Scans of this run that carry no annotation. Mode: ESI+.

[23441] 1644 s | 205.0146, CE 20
strong (>30%): 40.9705 55.9336
medium (5-30%): 74.6642 95.7720 154.9557

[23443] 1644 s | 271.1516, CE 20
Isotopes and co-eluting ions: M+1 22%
strong (>30%): 44.0142 56.9429 89.0595 130.9779 150.9376 184.9459 254.2478
medium (5-30%): 100.9562 234.0785

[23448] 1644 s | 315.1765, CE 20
strong (>30%): 45.0357 57.0697 185.9440
medium (5-30%): 101.0983 141.9801 163.9752 242.9440

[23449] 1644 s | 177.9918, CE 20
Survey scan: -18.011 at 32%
strong (>30%): 91.7754 130.0302 154.5842

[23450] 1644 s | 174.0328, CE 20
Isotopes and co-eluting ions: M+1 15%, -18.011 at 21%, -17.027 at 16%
strong (>30%): 55.0540 56.9658 103.9497
medium (5-30%): 172.2199

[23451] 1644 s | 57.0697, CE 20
strong (>30%): 52.9991

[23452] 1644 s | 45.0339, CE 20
strong (>30%): 44.9174

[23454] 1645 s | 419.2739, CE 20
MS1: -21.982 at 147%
strong (>30%): 186.0227 196.8643 267.2658 419.2686
medium (5-30%): 100.9435 200.0464

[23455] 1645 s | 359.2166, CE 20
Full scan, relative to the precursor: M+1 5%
strong (>30%): 57.0700 61.0395 239.0513 285.9057 359.2171
medium (5-30%): 262.9159 284.8731 313.9093

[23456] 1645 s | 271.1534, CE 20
strong (>30%): 43.0548 56.0487 71.0838 139.9623 147.0812
medium (5-30%): 160.9097 230.9581

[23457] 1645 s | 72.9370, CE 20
strong (>30%): 55.9335

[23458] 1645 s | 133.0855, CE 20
strong (>30%): 48.9269

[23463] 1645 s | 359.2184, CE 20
strong (>30%): 44.0122 57.0697 122.9725 193.9318 204.8345
medium (5-30%): 70.9060 206.9248 346.2323

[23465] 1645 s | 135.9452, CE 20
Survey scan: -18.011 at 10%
strong (>30%): 44.9774
medium (5-30%): 47.0737 66.4891 105.8966

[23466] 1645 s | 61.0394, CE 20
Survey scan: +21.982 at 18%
strong (>30%): 51.4995

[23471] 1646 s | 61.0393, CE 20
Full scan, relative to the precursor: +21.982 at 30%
strong (>30%): 48.7161

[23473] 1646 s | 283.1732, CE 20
strong (>30%): 45.0334 59.0490 133.0854
medium (5-30%): 57.0736 58.6938 74.0378 82.3720 84.1907 135.6547 189.7910 189.9448 262.9311

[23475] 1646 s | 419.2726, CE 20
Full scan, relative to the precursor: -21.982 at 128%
strong (>30%): 41.0379 235.8633 419.2745
medium (5-30%): 86.4467 145.5038

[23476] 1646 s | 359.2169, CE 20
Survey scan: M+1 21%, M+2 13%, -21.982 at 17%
strong (>30%): 133.0859 192.9156 317.0869
medium (5-30%): 311.9658 359.2214

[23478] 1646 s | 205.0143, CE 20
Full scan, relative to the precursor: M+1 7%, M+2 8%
strong (>30%): 55.9383 56.9424 142.0508 163.0272

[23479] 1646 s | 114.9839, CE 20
strong (>30%): 56.9424 57.9349
medium (5-30%): 42.3011 84.4447 104.9606

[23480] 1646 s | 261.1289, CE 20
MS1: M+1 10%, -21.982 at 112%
strong (>30%): 69.9429 84.9716 131.0030 141.9319 147.1177 261.1320
medium (5-30%): 173.1286

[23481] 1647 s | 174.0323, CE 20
strong (>30%): 42.1000 75.9819 156.7905 161.9931

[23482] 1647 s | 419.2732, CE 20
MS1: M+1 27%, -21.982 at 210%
strong (>30%): 83.0856 84.9600 90.9465 246.9154 302.0251 302.9001 419.2729
medium (5-30%): 88.9280 324.8721

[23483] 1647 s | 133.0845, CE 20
strong (>30%): 41.8078

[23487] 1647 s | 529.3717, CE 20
strong (>30%): 45.0353 359.2068 373.9328 414.8733 486.9391
medium (5-30%): 133.9357 176.8084

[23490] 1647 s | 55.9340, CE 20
strong (>30%): 55.9334

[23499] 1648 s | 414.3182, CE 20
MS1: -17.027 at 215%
strong (>30%): 119.0840 148.0824 165.0902 271.1606 278.9827 403.7784
medium (5-30%): 151.0307 269.3154 330.2540 330.8428

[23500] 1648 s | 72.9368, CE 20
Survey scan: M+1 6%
strong (>30%): 55.9364

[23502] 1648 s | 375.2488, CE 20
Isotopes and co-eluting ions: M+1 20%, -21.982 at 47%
strong (>30%): 375.2484
medium (5-30%): 190.8708 194.8870

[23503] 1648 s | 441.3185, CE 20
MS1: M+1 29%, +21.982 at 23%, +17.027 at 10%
strong (>30%): 43.0542 45.0348 71.0835 73.0301 133.0800 221.1375 271.1545 359.8248
medium (5-30%): 164.1709 171.9395 312.9209 315.1746

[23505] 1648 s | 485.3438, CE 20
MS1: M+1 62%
strong (>30%): 43.0567 45.0324 121.0627 209.1171 247.2071 272.1600 359.2137 446.1585
medium (5-30%): 156.8692 285.8794 359.0471 367.7298 382.1180 472.3167

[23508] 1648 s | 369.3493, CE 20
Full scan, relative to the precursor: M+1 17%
strong (>30%): 45.0352 55.0536 57.0688 71.0861 93.0685 228.1503 233.2227 342.3220
medium (5-30%): 223.8385 294.0745

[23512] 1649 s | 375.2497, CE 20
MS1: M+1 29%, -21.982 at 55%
strong (>30%): 375.2515
medium (5-30%): 88.8125 131.6681 313.8810

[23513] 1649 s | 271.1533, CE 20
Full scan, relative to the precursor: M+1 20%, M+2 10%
strong (>30%): 43.0536 45.0332 181.9323
medium (5-30%): 41.0337

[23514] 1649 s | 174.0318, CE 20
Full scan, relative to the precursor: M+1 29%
strong (>30%): 71.9583 72.9976
medium (5-30%): 43.1951 58.2252 149.5701 154.3166

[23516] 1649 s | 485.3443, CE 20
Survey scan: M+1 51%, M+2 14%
strong (>30%): 55.0528 273.2218 320.9037 336.2590 362.7370
medium (5-30%): 292.1720 338.8380 353.2454 393.4331

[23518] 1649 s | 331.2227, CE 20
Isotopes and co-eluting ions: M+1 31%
strong (>30%): 55.9341 57.0701 127.1483 174.0319 177.9936 244.9759 249.0909 331.2206
medium (5-30%): 57.0793 80.9471 120.9583 148.1130 148.9883 223.9469

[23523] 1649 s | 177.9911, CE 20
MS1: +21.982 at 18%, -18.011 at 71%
strong (>30%): 56.9415 56.9634
medium (5-30%): 78.3344 143.0158

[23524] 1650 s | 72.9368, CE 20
strong (>30%): 55.9358
medium (5-30%): 40.2135

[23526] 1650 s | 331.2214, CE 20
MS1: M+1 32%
strong (>30%): 72.9386 130.0126 131.9824 132.9022 147.9810 193.9619 203.9360 208.9525 230.9646 314.0824 331.2196
medium (5-30%): 119.9618 163.9759 198.9940

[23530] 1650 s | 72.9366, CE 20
strong (>30%): 55.9347 72.9360
medium (5-30%): 64.9018

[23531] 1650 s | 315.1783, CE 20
strong (>30%): 132.9022 166.9333 196.0184

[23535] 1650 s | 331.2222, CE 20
strong (>30%): 71.0854 114.9231 221.8742 273.9161 331.2254
medium (5-30%): 57.8420 126.5605 130.0750 160.8908 180.9393 241.9519 254.9564 288.0285 323.4940

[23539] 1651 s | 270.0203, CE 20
strong (>30%): 43.0546 55.9337 105.0378 115.9636 166.0005 211.9669 223.9494
medium (5-30%): 267.2354

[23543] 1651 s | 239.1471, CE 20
strong (>30%): 43.0168 45.0349 70.0736 72.9370 177.9934
medium (5-30%): 89.0585 101.2817 187.6664 230.1944

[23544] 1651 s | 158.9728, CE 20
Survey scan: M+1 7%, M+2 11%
strong (>30%): 56.9409
medium (5-30%): 74.6833 112.2601 114.6709 128.9749

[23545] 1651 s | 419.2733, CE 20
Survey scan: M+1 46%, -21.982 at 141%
strong (>30%): 61.0382

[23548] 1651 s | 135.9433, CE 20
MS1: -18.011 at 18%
strong (>30%): 54.0349 55.9346
medium (5-30%): 40.1757 52.1716

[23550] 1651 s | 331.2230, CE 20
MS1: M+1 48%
strong (>30%): 41.0372 43.0537 58.0742 132.9022 136.8750 177.9871 205.0190 230.8989 236.0492 331.2208

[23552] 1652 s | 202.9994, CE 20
strong (>30%): 40.9866 118.9442 132.9948
medium (5-30%): 154.9655 166.0126

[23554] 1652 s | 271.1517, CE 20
strong (>30%): 41.0388 45.0344 55.9336 120.9530 133.9044 254.2449
medium (5-30%): 121.0053

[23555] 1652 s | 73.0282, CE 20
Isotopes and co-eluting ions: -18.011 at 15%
strong (>30%): 72.9357

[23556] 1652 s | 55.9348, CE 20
strong (>30%): 55.9329

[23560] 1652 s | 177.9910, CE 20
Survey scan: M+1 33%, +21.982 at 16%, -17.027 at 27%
strong (>30%): 56.9654 149.0129
medium (5-30%): 47.2096 72.1542 79.5451 87.2817

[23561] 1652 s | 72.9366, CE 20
strong (>30%): 55.9353 72.9361

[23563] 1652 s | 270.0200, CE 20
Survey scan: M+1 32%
strong (>30%): 40.9703 43.0539 55.9076 57.0699 90.9565 130.9995 240.8887

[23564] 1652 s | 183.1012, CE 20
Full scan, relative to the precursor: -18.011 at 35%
strong (>30%): 43.4921 49.8814 93.1401

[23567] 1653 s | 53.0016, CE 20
strong (>30%): 53.0025

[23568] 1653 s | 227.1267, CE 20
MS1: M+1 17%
strong (>30%): 45.0350 46.0636 57.0703
medium (5-30%): 76.0696

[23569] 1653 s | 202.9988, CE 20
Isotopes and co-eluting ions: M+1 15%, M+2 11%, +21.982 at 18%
strong (>30%): 50.5229 68.4956 90.8142

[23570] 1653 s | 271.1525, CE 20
strong (>30%): 55.0510 57.0694 57.0853 73.0280 107.9293 123.9470 178.9258 252.9612

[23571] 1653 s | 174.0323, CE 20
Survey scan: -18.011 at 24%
strong (>30%): 45.0335
medium (5-30%): 80.2602 91.2446 123.1954 170.3726

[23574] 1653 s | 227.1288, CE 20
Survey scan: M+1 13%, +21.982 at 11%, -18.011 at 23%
strong (>30%): 45.0332 208.9316
medium (5-30%): 98.1460 128.6021 133.1910 154.7347 180.3664 209.0544 209.4147

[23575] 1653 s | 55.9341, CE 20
strong (>30%): 55.9336
medium (5-30%): 49.6951

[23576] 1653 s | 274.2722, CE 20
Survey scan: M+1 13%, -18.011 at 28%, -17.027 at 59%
strong (>30%): 41.0380 67.0543 212.2360 256.2615 274.2694
medium (5-30%): 131.9315

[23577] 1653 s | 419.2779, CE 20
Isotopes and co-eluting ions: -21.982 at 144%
strong (>30%): 263.9309 419.2732
medium (5-30%): 116.9577 297.7989 316.9038 328.8551 359.9173 394.0694

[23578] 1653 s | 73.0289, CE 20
strong (>30%): 55.9356
medium (5-30%): 42.7911

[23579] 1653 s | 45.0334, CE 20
strong (>30%): 40.6873 42.3123

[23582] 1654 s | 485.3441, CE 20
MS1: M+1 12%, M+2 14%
strong (>30%): 45.0340 87.0452 152.9612 245.1847 390.8786
medium (5-30%): 167.8871 235.1811 256.8615 299.1467 337.2370 371.9068 419.4702 438.2826

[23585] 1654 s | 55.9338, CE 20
strong (>30%): 48.8830

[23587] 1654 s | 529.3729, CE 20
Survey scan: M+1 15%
strong (>30%): 359.2203 416.7574
medium (5-30%): 180.8396 290.3239 304.1974 305.9489 306.8953

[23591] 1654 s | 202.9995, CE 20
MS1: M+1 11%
strong (>30%): 40.9706 42.0350 53.9389 149.9566 163.0051
medium (5-30%): 114.9850 141.0229

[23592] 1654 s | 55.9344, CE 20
strong (>30%): 55.9343
medium (5-30%): 53.5129 53.8273

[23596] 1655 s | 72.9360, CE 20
strong (>30%): 55.9337
medium (5-30%): 53.5612

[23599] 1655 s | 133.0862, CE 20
strong (>30%): 56.9430
medium (5-30%): 79.8103

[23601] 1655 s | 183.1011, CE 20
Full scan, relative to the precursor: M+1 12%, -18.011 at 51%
strong (>30%): 53.0389
medium (5-30%): 62.0185 64.2022 152.4906

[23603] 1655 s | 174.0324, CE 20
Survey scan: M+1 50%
strong (>30%): 58.0694 67.1469 156.3027 172.2900

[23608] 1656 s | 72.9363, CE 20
strong (>30%): 55.9343
medium (5-30%): 55.0904

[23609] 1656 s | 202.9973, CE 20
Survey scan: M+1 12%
strong (>30%): 40.9875 43.0167 45.0459 100.9420 114.9837

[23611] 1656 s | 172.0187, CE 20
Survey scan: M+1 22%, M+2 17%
strong (>30%): 82.7990 131.6230 157.5471

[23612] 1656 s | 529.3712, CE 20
strong (>30%): 57.0699 367.1328
medium (5-30%): 94.8727 170.9886 214.0803 496.1448

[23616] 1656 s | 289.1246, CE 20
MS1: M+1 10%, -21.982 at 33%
strong (>30%): 183.0766 232.8921
medium (5-30%): 113.3418 143.3769 266.6371 279.1483

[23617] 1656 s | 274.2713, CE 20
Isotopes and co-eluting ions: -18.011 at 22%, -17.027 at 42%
strong (>30%): 57.0698 163.0352 164.9812 251.0216 274.2720
medium (5-30%): 114.9421

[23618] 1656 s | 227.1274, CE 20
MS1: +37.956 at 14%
strong (>30%): 77.0375 120.9501 138.9623
medium (5-30%): 96.9910

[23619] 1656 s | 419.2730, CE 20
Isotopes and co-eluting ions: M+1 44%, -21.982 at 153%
strong (>30%): 71.0844 242.8567 419.2771
medium (5-30%): 117.9099 176.8544 345.7587 346.2498

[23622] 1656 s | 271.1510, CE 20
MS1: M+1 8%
strong (>30%): 73.9380 86.0937 106.0697 149.0148 169.9229 195.9217 201.9198 241.9836 254.2470
medium (5-30%): 249.2869

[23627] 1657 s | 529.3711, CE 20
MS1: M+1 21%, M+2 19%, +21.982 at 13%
strong (>30%): 131.0734 225.8453 317.1652 373.9287 529.3788
medium (5-30%): 161.9491 498.6827

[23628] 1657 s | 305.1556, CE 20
strong (>30%): 84.0704 186.8918 305.1600
medium (5-30%): 155.9885 213.8412 272.0357 286.9953

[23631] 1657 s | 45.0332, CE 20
strong (>30%): 43.6945

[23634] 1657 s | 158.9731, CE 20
strong (>30%): 56.9418
medium (5-30%): 52.2511 57.7727 62.0519 128.0324

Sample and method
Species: Homo sapiens
MS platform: Bruker TIMS tof MS
Study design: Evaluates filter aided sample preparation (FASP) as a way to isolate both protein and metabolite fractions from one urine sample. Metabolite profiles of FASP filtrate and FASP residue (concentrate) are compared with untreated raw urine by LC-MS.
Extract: FASP residue (concentrate)
Material: urine
Sample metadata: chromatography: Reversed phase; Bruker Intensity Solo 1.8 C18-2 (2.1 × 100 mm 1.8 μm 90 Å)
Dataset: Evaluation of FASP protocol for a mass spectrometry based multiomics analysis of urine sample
